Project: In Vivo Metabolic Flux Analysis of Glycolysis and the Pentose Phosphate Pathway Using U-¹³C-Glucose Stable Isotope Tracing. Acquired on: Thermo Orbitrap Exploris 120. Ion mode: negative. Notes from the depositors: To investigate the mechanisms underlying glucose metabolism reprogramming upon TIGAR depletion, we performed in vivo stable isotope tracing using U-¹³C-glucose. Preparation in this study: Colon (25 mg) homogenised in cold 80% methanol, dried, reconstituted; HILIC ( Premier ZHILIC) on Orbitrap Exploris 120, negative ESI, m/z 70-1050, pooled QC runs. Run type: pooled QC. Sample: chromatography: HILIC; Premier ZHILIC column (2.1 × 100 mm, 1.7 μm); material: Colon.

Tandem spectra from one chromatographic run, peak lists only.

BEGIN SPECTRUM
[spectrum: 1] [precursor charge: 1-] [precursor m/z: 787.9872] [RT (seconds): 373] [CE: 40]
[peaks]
(78.9591 5%), (90.8778 3%)
(201.0715 48%), (202.0788 100%)
(203.0870 91%)
END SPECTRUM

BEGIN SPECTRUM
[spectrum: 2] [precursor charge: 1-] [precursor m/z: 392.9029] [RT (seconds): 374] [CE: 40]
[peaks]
(78.9592 11%), (198.9060 6%)
(201.0712 33%), (202.0788 69%)
(203.0499 3%), (203.0868 65%)
(260.8623 5%), (278.8716 100%)
(392.9026 22%)
END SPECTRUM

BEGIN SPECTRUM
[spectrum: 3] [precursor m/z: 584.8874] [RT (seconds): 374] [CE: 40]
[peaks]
(58.0818 3%), (78.9593 10%)
(201.0716 60%), (202.0788 100%)
(203.0869 98%), (217.8596 5%)
(233.8537 16%), (251.8689 3%)
(319.8074 4%), (335.8030 9%)
(350.8987 8%), (449.8334 6%)
(528.5232 3%), (584.8922 10%)
END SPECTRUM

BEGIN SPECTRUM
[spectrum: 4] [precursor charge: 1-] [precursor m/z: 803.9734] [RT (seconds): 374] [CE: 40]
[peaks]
(78.9587 4%), (201.0714 41%)
(202.0788 100%), (203.0870 82%)
(295.8111 5%), (313.8207 6%)
(457.9072 4%), (562.9105 6%)
(624.2229 3%)
END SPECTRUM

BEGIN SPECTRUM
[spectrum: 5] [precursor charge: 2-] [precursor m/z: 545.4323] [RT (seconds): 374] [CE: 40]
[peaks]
(78.9590 22%), (201.0716 49%)
(202.0788 100%), (203.0867 83%)
(241.1144 3%), (346.0571 4%)
(804.5390 3%)
END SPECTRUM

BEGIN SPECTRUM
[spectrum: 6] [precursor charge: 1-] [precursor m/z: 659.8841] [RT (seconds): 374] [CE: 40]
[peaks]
(88.8930 3%), (201.0716 44%)
(202.0788 100%), (203.0872 89%)
(294.8129 8%), (312.8213 7%)
(410.4429 4%), (512.9254 3%)
(546.3500 3%), (561.9062 7%)
(591.7927 3%)
END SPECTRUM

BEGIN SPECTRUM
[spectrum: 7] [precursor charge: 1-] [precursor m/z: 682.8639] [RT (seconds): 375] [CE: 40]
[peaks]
(78.9590 6%), (190.0956 3%)
(201.0714 45%), (202.0788 100%)
(203.0510 4%), (203.0868 92%)
(295.8125 3%), (584.8907 4%)
(682.8723 4%)
END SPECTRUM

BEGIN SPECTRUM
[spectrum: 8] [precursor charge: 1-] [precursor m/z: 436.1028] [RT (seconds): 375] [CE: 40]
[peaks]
(196.1086 4%), (201.0716 45%)
(202.0788 100%), (203.0868 82%)
(216.9633 3%)
END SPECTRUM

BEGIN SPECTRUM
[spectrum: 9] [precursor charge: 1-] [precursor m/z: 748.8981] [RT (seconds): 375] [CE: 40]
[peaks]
(78.9593 4%), (201.0713 56%)
(202.0565 7%), (202.0788 95%)
(203.0298 4%), (203.0866 100%)
(295.8114 5%), (313.8195 9%)
(365.0644 4%), (401.8356 5%)
(471.0187 4%), (544.8958 3%)
END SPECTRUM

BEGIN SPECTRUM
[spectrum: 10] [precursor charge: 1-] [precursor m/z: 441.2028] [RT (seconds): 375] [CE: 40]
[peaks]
(78.9591 5%), (201.0713 42%)
(202.0541 5%), (202.0788 100%)
(202.1032 4%), (203.0871 89%)
(391.0966 3%), (441.2017 33%)
END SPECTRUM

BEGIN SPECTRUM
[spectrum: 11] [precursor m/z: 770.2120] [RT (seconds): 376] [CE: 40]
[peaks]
(57.0068 3%), (78.9589 18%)
(201.0715 45%), (202.0788 100%)
(203.0868 93%), (606.7759 4%)
END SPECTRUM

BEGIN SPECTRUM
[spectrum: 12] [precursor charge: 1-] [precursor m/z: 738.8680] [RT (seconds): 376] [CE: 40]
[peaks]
(97.0401 3%), (100.9038 3%)
(124.1439 3%), (201.0715 50%)
(202.0788 100%), (203.0867 92%)
(459.6689 3%), (618.8267 5%)
END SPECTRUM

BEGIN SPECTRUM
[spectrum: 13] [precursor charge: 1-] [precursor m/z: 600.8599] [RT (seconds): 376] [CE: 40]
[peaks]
(201.0713 48%), (202.0788 100%)
(203.0868 97%), (233.8550 6%)
(426.8138 3%), (442.7737 3%)
(465.3518 3%), (476.4645 4%)
(582.8580 3%)
END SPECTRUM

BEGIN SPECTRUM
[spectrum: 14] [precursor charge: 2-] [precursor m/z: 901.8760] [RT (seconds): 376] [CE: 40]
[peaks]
(59.0145 3%), (201.0718 51%)
(202.0788 100%), (203.0870 86%)
(203.6288 3%), (369.4691 3%)
(620.3743 3%), (691.9958 3%)
(831.7635 4%)
END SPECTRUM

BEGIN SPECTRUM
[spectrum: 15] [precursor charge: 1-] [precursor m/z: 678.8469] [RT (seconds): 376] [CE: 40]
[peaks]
(201.0717 50%), (202.0788 100%)
(203.0870 83%), (295.8066 3%)
(606.7327 3%), (619.8246 8%)
END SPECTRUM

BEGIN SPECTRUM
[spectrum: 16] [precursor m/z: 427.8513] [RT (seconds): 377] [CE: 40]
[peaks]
(78.9590 7%), (201.0713 51%)
(202.0536 4%), (202.0788 100%)
(203.0868 93%), (313.8214 8%)
(422.1696 4%), (427.8554 4%)
END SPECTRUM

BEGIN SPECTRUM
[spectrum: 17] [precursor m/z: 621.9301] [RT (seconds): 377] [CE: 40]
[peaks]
(78.9593 6%), (158.9260 4%)
(201.0714 43%), (202.0788 100%)
(202.1033 4%), (203.0870 89%)
(229.0947 3%)
END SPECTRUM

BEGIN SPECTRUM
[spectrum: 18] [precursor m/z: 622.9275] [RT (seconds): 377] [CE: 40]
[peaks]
(78.9594 3%), (201.0718 37%)
(202.0788 100%), (203.0869 82%)
(606.8051 4%)
END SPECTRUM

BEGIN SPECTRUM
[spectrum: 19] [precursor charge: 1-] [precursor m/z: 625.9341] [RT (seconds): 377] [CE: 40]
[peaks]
(201.0715 41%), (202.0788 100%)
(203.0868 77%)
END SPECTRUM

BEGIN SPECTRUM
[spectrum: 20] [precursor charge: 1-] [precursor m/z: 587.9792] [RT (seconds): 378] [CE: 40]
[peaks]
(78.9592 3%), (201.0716 44%)
(202.0788 100%), (203.0868 95%)
(278.8710 22%), (374.8942 3%)
(491.9304 3%), (509.9473 8%)
(527.9603 15%), (545.9711 7%)
END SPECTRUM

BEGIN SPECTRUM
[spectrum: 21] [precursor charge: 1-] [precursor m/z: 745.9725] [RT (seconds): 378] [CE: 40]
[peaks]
(201.0715 45%), (202.0540 6%)
(202.0788 100%), (203.0867 82%)
(700.2598 3%)
END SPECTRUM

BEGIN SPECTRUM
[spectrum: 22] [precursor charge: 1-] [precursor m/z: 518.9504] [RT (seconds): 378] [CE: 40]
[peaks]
(78.9591 6%), (201.0714 48%)
(202.0788 100%), (203.0873 88%)
(217.8600 5%), (219.0824 3%)
(233.8544 8%), (275.8635 9%)
(325.8970 3%), (415.9233 5%)
(458.9288 16%)
END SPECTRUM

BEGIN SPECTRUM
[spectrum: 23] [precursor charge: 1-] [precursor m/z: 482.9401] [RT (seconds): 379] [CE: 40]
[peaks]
(78.9592 14%), (158.9265 5%)
(201.0715 54%), (202.0540 4%)
(202.0788 100%), (203.0869 82%)
(217.8590 4%), (233.8532 14%)
(350.9014 4%), (370.7835 3%)
(482.9409 10%)
END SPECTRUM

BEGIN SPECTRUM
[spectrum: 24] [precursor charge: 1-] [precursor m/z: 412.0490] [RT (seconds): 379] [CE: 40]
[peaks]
(59.0142 10%), (74.0250 3%)
(80.9655 14%), (126.0438 4%)
(196.1093 8%), (201.0719 48%)
(202.0788 100%), (203.0869 93%)
(235.9756 5%), (240.0999 12%)
(274.0876 10%), (341.2047 3%)
(368.0612 8%), (391.7751 3%)
END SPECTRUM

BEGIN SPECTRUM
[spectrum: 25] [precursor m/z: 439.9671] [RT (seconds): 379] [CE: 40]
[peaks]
(78.9591 26%), (96.9700 7%)
(156.9731 3%), (201.0713 53%)
(202.0788 100%), (203.0872 86%)
(261.9352 3%), (294.8840 3%)
(439.9684 6%)
END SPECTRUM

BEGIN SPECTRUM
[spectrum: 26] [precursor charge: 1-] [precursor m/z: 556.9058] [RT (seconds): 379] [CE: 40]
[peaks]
(201.0714 38%), (202.0788 100%)
(203.0870 82%), (233.8528 4%)
(275.8651 3%), (458.9284 6%)
END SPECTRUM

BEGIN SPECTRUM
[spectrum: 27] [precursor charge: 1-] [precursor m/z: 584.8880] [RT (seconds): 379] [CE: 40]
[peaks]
(78.9590 5%), (201.0717 41%)
(202.0788 100%), (203.0866 92%)
(335.8045 3%)
END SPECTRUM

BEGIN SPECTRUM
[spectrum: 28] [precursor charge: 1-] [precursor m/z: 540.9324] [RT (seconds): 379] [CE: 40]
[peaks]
(78.9594 8%), (127.0801 3%)
(201.0715 48%), (202.0541 4%)
(202.0788 100%), (203.0868 93%)
(304.9770 4%), (434.1081 3%)
END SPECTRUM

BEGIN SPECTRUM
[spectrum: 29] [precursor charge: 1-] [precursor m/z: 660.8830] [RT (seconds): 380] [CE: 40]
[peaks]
(78.9594 4%), (201.0713 43%)
(202.0788 100%), (203.0869 83%)
(219.0820 4%), (313.8206 6%)
(562.9114 5%)
END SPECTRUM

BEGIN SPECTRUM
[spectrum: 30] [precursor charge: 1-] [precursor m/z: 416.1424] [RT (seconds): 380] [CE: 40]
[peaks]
(51.9379 3%), (78.9591 6%)
(99.0567 3%), (154.8909 3%)
(201.0713 49%), (202.0537 5%)
(202.0788 100%), (202.1031 3%)
(203.0869 92%), (219.8447 3%)
(390.4105 3%)
END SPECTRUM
